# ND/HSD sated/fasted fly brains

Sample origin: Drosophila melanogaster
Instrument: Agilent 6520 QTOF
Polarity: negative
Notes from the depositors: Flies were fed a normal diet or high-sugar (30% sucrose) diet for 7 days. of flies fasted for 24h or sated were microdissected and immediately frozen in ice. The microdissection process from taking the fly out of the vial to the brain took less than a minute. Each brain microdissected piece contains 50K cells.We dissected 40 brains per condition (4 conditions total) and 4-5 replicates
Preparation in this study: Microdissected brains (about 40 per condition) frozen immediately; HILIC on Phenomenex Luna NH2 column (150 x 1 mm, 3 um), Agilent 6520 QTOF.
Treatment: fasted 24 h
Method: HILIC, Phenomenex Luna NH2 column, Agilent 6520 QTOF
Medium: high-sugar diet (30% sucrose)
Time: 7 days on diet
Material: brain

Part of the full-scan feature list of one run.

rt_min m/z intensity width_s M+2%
3.86 451.451 1.1e4 15 -
3.88 248.972 4.7e3 102 -
3.91 337.205 1.9e4 16 -
3.91 381.232 1.4e4 17 8
3.91 425.257 9.6e3 17 10
3.91 469.283 5.6e3 18 12
3.91 452.455 3.6e3 18 -
3.93 307.194 1.3e4 14 -
3.93 773.531 1.0e4 19 -
3.93 437.434 4.1e3 14 -
3.93 513.309 3.5e3 19 15
3.94 771.517 2.4e4 17 -
3.96 423.420 1.8e4 18 8
3.98 767.484 3.4e3 17 -
3.99 769.502 1.4e4 18 -
3.99 250.144 1.4e4 14 3
3.99 747.517 9.1e3 18 16
3.99 411.242 5.3e3 19 -
3.99 499.293 2.2e3 21 -
4.01 745.505 2.1e4 17 -
4.01 409.404 5.9e3 15 -
4.01 720.492 2.3e3 21 29
4.03 455.268 3.6e3 20 13
4.04 293.179 7.4e4 15 7
4.04 323.190 9.0e3 14 -
4.04 743.503 8.2e3 15 -
4.04 367.216 8.2e3 15 8
4.06 441.252 7.2e3 16 -
4.09 309.174 3.1e4 16 -
4.09 395.389 2.8e4 21 -
4.09 353.201 2.4e4 15 8
4.09 397.226 1.4e4 17 -
4.09 719.489 4.8e3 19 -
4.13 349.205 2.4e3 16 -
4.16 279.163 1.3e4 20 -
4.18 339.199 1.6e4 19 8
4.18 255.230 2.2e3 8 -
4.19 437.403 3.3e3 12 -
4.19 968.000 2.3e3 206 -
4.21 393.373 1.1e4 18 -
4.21 381.373 8.8e3 17 -
4.24 265.147 1.5e5 17 6
4.28 367.358 7.1e4 19 5
4.29 439.112 4.8e3 17 -
4.34 325.184 6.8e4 17 7
4.36 499.149 3.2e3 20 -
4.38 303.199 3.5e4 20 7
4.38 353.342 7.2e3 18 -
4.38 365.342 3.2e3 18 -
4.38 183.011 2.5e3 32 -
4.39 409.373 3.0e3 18 -
4.43 477.164 3.4e3 18 -
4.43 217.030 2.6e3 53 -
4.44 485.132 4.1e3 18 22
4.44 744.549 2.4e3 40 -
4.46 339.326 6.2e4 19 4
4.46 311.168 6.1e4 19 7
4.53 325.310 3.7e3 18 -
4.54 215.032 7.4e3 53 -
4.61 297.152 2.5e4 20 -
4.66 275.168 7.0e4 24 6
4.69 449.133 9.6e3 24 -
4.71 311.295 3.1e4 22 4
4.74 232.923 2.6e3 59 -
4.78 309.279 5.4e3 22 -
4.78 130.087 4.7e3 47 -
4.84 297.279 8.6e3 24 -
4.91 307.263 2.4e3 24 -
4.96 367.246 2.4e3 20 -
4.98 380.254 6.7e3 25 -
5.01 295.264 2.6e3 18 -
5.03 381.247 4.2e3 23 -
5.04 283.264 1.3e6 22 2
5.04 379.251 2.7e4 23 -
5.11 281.248 2.5e5 24 -
5.11 377.235 5.1e3 25 -
5.14 321.210 1.5e4 23 -
5.19 269.248 5.6e4 25 -
5.24 862.551 2.5e4 32 -
5.24 864.563 3.2e3 32 -
5.29 863.558 1.0e4 32 -
5.31 279.233 1.5e5 27 -
5.33 267.233 1.2e4 30 -
5.34 859.533 1.6e5 34 -
5.34 881.515 3.1e3 37 -
5.34 375.220 2.3e3 28 -
5.34 431.139 2.2e3 29 -
5.36 255.233 6.9e5 26 2
5.38 351.220 1.4e4 29 -
5.44 837.544 3.5e3 33 -
5.44 337.230 2.4e3 10 -
5.48 857.518 1.3e5 34 -
5.49 277.217 4.6e4 26 -
5.53 253.217 1.8e5 26 -
5.53 833.518 4.6e4 33 -
5.53 835.531 1.8e4 35 -
5.53 879.499 2.8e3 40 -
5.54 241.217 3.7e4 30 -
5.54 349.205 3.3e3 28 -
5.56 855.503 4.2e4 34 -
5.56 297.244 3.8e3 37 -
5.58 853.487 7.1e3 34 -
5.59 239.202 3.6e3 7 -
5.63 831.503 2.4e4 33 -
5.66 293.179 2.3e4 28 7
5.68 829.488 5.6e3 31 -
5.69 807.502 1.2e4 34 23
5.69 805.487 6.2e3 36 -
5.71 239.201 5.1e3 31 -
5.76 806.491 3.2e3 36 -
5.89 228.205 2.6e5 35 -
5.89 309.204 6.9e3 37 -
5.89 325.184 5.3e3 38 -
5.89 477.392 2.8e3 24 -
5.91 345.172 2.7e3 30 -
5.93 267.194 2.4e3 11 -
5.94 227.201 1.8e6 35 -
5.94 323.189 3.9e4 35 -
5.96 229.208 2.6e4 34 -
5.96 269.242 2.5e3 8 -
5.99 453.290 2.3e3 28 -
6.01 225.186 9.3e3 41 -
6.01 179.056 5.3e3 63 -
6.11 447.133 4.3e3 41 -
6.14 267.196 2.3e3 9 -
6.29 726.543 2.7e3 181 -
6.34 213.186 5.6e3 43 -
6.43 203.082 3.6e3 34 -
6.66 343.259 2.3e3 49 -
6.68 164.071 2.6e3 43 -
6.71 728.558 4.3e3 172 -
6.73 740.523 2.5e3 183 -
6.74 114.056 1.8e4 43 -
6.74 175.043 1.2e4 502 -
6.74 377.085 7.5e3 95 39
6.74 248.972 5.1e3 126 -
6.74 136.936 3.3e3 206 -
6.76 247.042 2.4e3 11 -
6.78 199.170 2.8e4 37 -
6.81 341.108 4.3e3 108 -
6.86 248.974 3.7e3 15 -
7.39 185.154 2.6e3 31 -
7.81 171.138 1.0e4 17 -
8.06 247.044 2.4e3 32 -
8.24 157.123 4.4e4 11 1
8.36 116.963 2.3e3 205 -
8.41 207.012 3.3e3 10 -
8.46 232.924 4.1e3 171 -
8.61 143.108 1.2e4 10 -
8.63 110.976 2.3e3 12 -
8.76 232.924 4.5e3 16 -
8.76 267.073 3.7e3 48 -
8.76 208.934 2.6e3 145 -
8.79 599.317 3.3e3 12 -
8.91 597.303 8.7e3 17 -
9.04 129.092 2.8e3 18 -
9.06 816.575 8.5e3 11 19
9.07 814.560 1.8e4 11 -
9.07 812.544 1.0e4 11 -
9.09 595.288 2.2e4 14 -
9.11 772.546 3.3e3 12 -
9.14 770.534 2.5e3 10 -
9.16 810.525 4.8e3 13 -
9.17 593.273 8.8e3 10 -
9.19 824.484 3.9e3 14 -
9.21 808.511 9.6e3 15 -
9.24 786.529 2.9e5 14 -
9.26 807.498 4.0e3 15 -
9.27 822.468 2.7e3 15 -
9.29 569.272 8.5e3 16 -
9.31 806.494 8.8e3 15 -
9.32 784.513 2.6e5 13 -
9.34 180.066 7.1e3 25 -
9.34 570.275 2.6e3 17 -
9.39 782.497 2.8e5 13 -
9.39 182.012 9.3e3 25 7
9.39 804.478 8.0e3 18 -
9.39 820.452 3.0e3 21 -
9.41 760.512 3.6e4 14 21
9.41 772.514 2.3e3 11 -
9.44 780.482 3.2e5 13 -
9.44 693.449 2.2e3 14 -
9.47 758.497 5.5e4 13 -
9.49 802.463 1.0e4 16 -
9.49 818.437 4.1e3 17 -
9.51 778.466 1.6e5 12 -
9.52 800.449 7.1e3 14 -
9.54 756.481 5.1e4 13 -
9.56 734.495 3.1e3 13 18
9.56 816.424 2.6e3 13 -
9.57 754.466 2.0e4 11 -
9.61 732.481 6.6e3 11 -
9.64 730.467 4.2e3 12 -
9.67 247.043 2.3e3 105 -
9.69 728.450 2.5e3 12 -
9.82 208.934 2.8e3 31 -
9.89 172.957 1.6e4 110 -
9.89 232.924 7.1e3 26 -
9.89 286.911 3.0e3 25 -
9.89 136.937 2.7e3 24 -
9.91 242.176 1.9e4 15 -
10.11 126.004 5.9e3 23 -
10.12 286.977 3.2e3 17 -
10.14 124.007 1.1e5 22 -
10.14 249.022 3.1e3 15 -
10.19 271.003 1.0e4 18 -
10.19 125.009 4.2e3 21 -
10.27 249.025 2.2e3 5 -
10.37 877.455 2.4e3 16 -
10.42 255.233 3.2e3 86 -
10.42 228.161 3.1e3 18 -
10.42 876.953 2.6e3 17 -
10.67 167.043 4.8e3 20 -
10.69 127.051 2.2e3 19 -
10.71 145.061 2.1e4 19 -
10.99 214.144 2.3e3 24 -
11.02 286.910 2.5e3 19 -
11.27 194.939 2.7e3 33 -
11.34 116.963 3.7e3 37 -
11.36 188.939 3.6e3 14 -
11.41 176.044 2.3e3 27 -
11.44 176.983 5.7e3 25 -
11.44 246.897 2.4e3 13 -
11.46 154.062 1.1e4 33 -
11.52 152.938 3.1e3 27 -
11.54 214.047 3.7e3 17 -
11.54 256.851 2.9e3 25 -
11.54 198.891 2.4e3 20 -
11.56 258.848 2.9e3 20 -
11.64 250.834 2.2e3 27 -
11.72 722.474 2.6e3 9 -
11.77 522.283 5.3e3 13 -
11.77 723.479 4.2e3 18 -
11.77 164.038 2.8e3 16 -
11.82 723.981 4.1e3 14 -
11.82 276.931 2.5e3 21 -
11.84 384.717 3.8e3 25 -
11.86 258.920 1.3e4 26 -
11.86 331.918 2.5e3 20 -
11.87 332.915 3.0e3 25 -
11.87 710.471 2.6e3 22 -
11.89 312.907 3.6e3 26 -
11.89 257.924 3.5e3 24 -
11.89 498.637 2.4e3 24 -
11.91 444.672 7.6e3 25 -
11.91 386.714 3.8e3 22 -
11.92 504.628 6.0e3 25 -
11.92 186.113 4.4e3 11 -
11.92 212.839 2.3e3 28 -
11.94 150.886 6.5e3 27 -
11.94 500.634 6.4e3 24 -
11.94 328.756 5.9e3 23 -
11.94 272.794 5.2e3 24 -
11.94 618.548 3.6e3 23 -
11.94 208.844 3.3e3 25 -
11.94 792.425 2.9e3 23 -
11.94 208.934 2.4e3 34 -
11.96 92.928 1.2e4 30 -
11.96 502.631 8.0e3 25 -
11.96 326.759 7.9e3 22 -
11.96 330.918 7.8e3 28 -
11.96 560.589 7.4e3 25 -
11.96 520.266 5.2e3 13 -
11.96 506.626 2.8e3 22 -
11.96 440.678 2.7e3 25 -
11.96 330.753 2.6e3 24 -
11.96 622.543 2.4e3 21 -
11.97 270.797 1.6e4 25 -
11.97 266.803 1.5e4 25 -
11.97 562.586 7.2e3 21 -
11.97 152.883 6.9e3 26 -
11.97 210.841 4.9e3 25 -
11.97 446.670 4.9e3 25 -
11.97 324.761 3.9e3 23 -
11.97 794.421 3.7e3 25 -
11.97 796.419 3.3e3 23 69
11.99 268.800 2.5e4 25 -
11.99 955.972 1.3e4 36 37
11.99 94.925 8.2e3 31 -
11.99 442.675 6.7e3 25 -
11.99 558.593 5.4e3 25 -
11.99 564.584 4.0e3 21 -
11.99 259.920 2.5e3 24 -
12.01 620.545 3.6e3 21 -
12.07 187.042 3.4e3 5 -
12.07 518.252 3.2e3 10 -
12.14 362.938 2.4e3 18 -
12.14 198.935 2.2e3 18 -
12.16 117.012 8.8e3 18 -
12.16 154.104 4.0e3 18 -
12.16 280.939 2.3e3 15 -
12.16 232.967 2.3e3 7 -
12.16 171.070 2.2e3 7 -
12.17 321.015 3.0e3 18 -
12.17 363.019 2.9e3 18 -
12.21 320.972 2.9e3 19 -
12.22 305.066 7.8e3 18 -
12.22 387.066 5.6e3 18 -
12.22 119.009 3.5e3 18 -
12.22 175.085 3.2e3 18 -
12.24 386.941 3.7e3 25 -
12.24 222.935 3.4e3 28 -
12.24 92.928 2.3e3 22 -
12.26 141.058 8.3e4 18 1
12.26 806.002 9.2e3 18 -
12.26 223.063 6.0e3 18 -
12.26 304.982 4.9e3 18 -
12.26 386.982 3.4e3 18 -
12.26 119.075 3.1e3 18 -
12.26 263.056 2.5e3 15 -
12.27 141.016 8.6e4 50 -
12.27 59.015 1.9e4 57 -
12.27 223.019 5.9e3 38 -
12.27 387.025 5.4e3 30 -
12.29 305.022 7.9e3 33 -
12.31 59.047 1.8e4 18 -
12.31 411.027 5.7e3 16 -
12.31 369.018 3.3e3 16 -
12.31 222.980 2.9e3 18 -
12.31 427.055 2.4e3 13 -
12.32 410.986 5.7e3 43 -
12.34 427.016 2.5e3 16 -
12.36 177.026 9.4e3 18 -
12.36 246.942 3.2e3 16 -
12.36 152.981 3.0e3 19 -
12.36 493.025 2.4e3 16 -
12.37 434.946 2.5e3 44 -
12.42 198.967 2.7e3 16 -
12.44 328.983 8.4e3 47 -
12.46 142.020 4.3e3 50 -
12.46 218.102 2.5e3 15 -
12.51 492.987 2.6e3 22 -
12.51 262.932 2.4e3 11 -
12.51 280.972 2.4e3 28 -
12.52 345.014 6.0e3 40 -
12.56 246.898 3.1e3 42 -
12.57 352.861 3.3e3 50 -
12.59 286.972 4.5e3 57 -
12.59 368.975 4.2e3 49 -
12.59 352.944 3.6e3 51 -
12.59 450.975 2.4e3 42 -
12.62 128.035 2.9e3 15 -
12.64 246.980 1.1e4 52 -
12.64 263.011 2.5e3 48 -
12.64 286.900 2.3e3 38 -
12.71 176.983 1.3e4 106 -
12.77 204.970 3.6e3 71 -
12.77 198.964 3.5e3 78 -
12.79 270.940 3.5e3 58 -
12.79 181.008 3.2e3 62 -
12.79 334.896 2.5e3 54 -
12.84 400.867 2.5e3 44 -
12.92 228.931 3.2e3 50 -
12.99 294.903 4.8e3 55 -
13.22 188.939 8.8e3 89 -
13.27 119.036 6.6e3 12 -
13.27 1040.038 6.2e3 11 6
13.27 705.991 2.3e3 110 -
13.49 156.952 2.8e3 116 -
13.56 194.939 4.2e3 135 -
13.61 254.959 3.0e3 95 -
13.66 135.029 1.4e4 21 -
13.67 207.069 3.3e3 186 -
13.74 122.967 3.2e3 84 -
13.77 204.913 2.8e3 109 -
13.81 131.082 3.7e3 76 -
13.82 248.972 2.7e3 53 -
13.86 98.952 2.3e3 53 -
13.91 195.085 2.8e3 28 -
13.94 173.104 1.1e4 86 -
14.06 195.082 2.6e3 8 -
14.12 978.986 6.5e3 14 -
14.12 195.077 2.6e3 9 -
14.27 964.970 5.4e3 15 -
14.29 965.990 5.8e3 23 -
14.54 337.077 2.7e3 26 -
15.02 157.123 2.5e3 210 -
15.36 210.916 2.6e3 56 -
15.59 174.955 2.3e3 68 -
15.71 132.030 6.5e4 15 -
15.71 169.986 9.8e3 15 9
15.71 303.023 4.5e3 10 12
15.72 154.012 8.2e3 15 -
15.72 287.050 5.1e3 12 -
15.72 115.004 4.2e3 14 -
15.86 301.065 2.2e3 17 -
15.89 331.053 2.8e3 11 -
15.91 146.045 7.1e4 14 1
15.91 540.053 1.4e4 13 7
15.91 662.100 7.7e3 13 9
15.91 315.082 2.2e3 11 -
15.92 184.001 9.8e3 14 10
15.92 128.035 9.5e3 13 -
15.92 578.007 3.0e3 14 16
15.92 331.056 2.8e3 13 -
15.94 168.027 6.0e3 14 -
16.09 132.936 3.5e3 159 -
16.26 220.886 2.4e3 67 -
16.64 138.941 2.6e3 106 -
16.64 286.910 2.4e3 10 -
